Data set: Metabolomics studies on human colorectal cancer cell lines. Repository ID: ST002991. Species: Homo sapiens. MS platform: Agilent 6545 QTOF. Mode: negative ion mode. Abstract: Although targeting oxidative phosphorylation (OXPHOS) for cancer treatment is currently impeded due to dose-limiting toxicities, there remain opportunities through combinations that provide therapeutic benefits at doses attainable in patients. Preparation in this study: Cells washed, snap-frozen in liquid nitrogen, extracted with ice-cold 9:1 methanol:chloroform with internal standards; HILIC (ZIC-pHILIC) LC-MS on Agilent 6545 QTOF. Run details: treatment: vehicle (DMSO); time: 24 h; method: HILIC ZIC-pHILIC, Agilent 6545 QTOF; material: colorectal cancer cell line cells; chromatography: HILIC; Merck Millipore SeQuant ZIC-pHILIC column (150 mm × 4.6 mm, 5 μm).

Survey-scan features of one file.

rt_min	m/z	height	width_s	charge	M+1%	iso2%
4.16	557.328	3.2e3	41	-	-	-
4.16	910.584	2.1e3	6	-	-	-
4.17	238.146	2.5e3	22	-	-	-
4.17	258.170	2.4e3	28	-	-	-
4.17	450.262	2.1e3	16	-	-	-
4.18	452.278	2.9e3	34	-	-	-
4.19	474.311	2.7e3	9	-	-	-
4.19	212.101	2.5e3	29	-	-	-
4.20	478.293	9.2e3	41	-	-	-
4.22	715.543	3.9e3	11	-	-	-
4.22	538.545	2.1e3	8	-	-	-
4.23	436.282	4.4e3	37	-	-	-
4.23	262.988	2.1e3	13	-	-	-
4.24	257.139	3.7e3	30	-	-	-
4.24	859.566	2.3e3	7	-	-	-
4.25	556.325	9.1e3	37	-	-	-
4.25	808.577	2.4e3	18	-	-	-
4.25	314.193	2.3e3	12	-	-	-
4.25	730.537	2.3e3	9	-	-	-
4.26	120.053	5.8e3	43	-	-	-
4.26	834.618	3.4e3	20	-	-	-
4.26	380.999	3.0e3	30	-	-	-
4.26	481.313	2.6e3	11	-	-	-
4.26	373.104	2.2e3	26	-	-	-
4.27	359.170	9.9e3	16	-	-	-
4.27	715.549	3.7e3	22	-	-	-
4.27	421.227	3.3e3	18	-	-	-
4.27	433.067	2.5e3	37	-	-	-
4.27	850.644	2.3e3	7	-	-	-
4.27	189.112	2.1e3	9	-	-	-
4.28	394.997	4.8e3	114	-	-	-
4.28	478.319	4.1e3	16	-	-	-
4.28	603.985	2.5e3	8	-	-	-
4.30	239.159	6.4e3	78	-	-	-
4.30	843.554	3.8e3	6	-	-	-
4.30	843.587	3.5e3	5	-	-	-
4.30	331.001	3.1e3	24	-	-	-
4.30	554.309	2.7e3	33	-	-	-
4.30	715.508	2.5e3	16	-	-	-
4.30	473.424	2.4e3	15	-	-	-
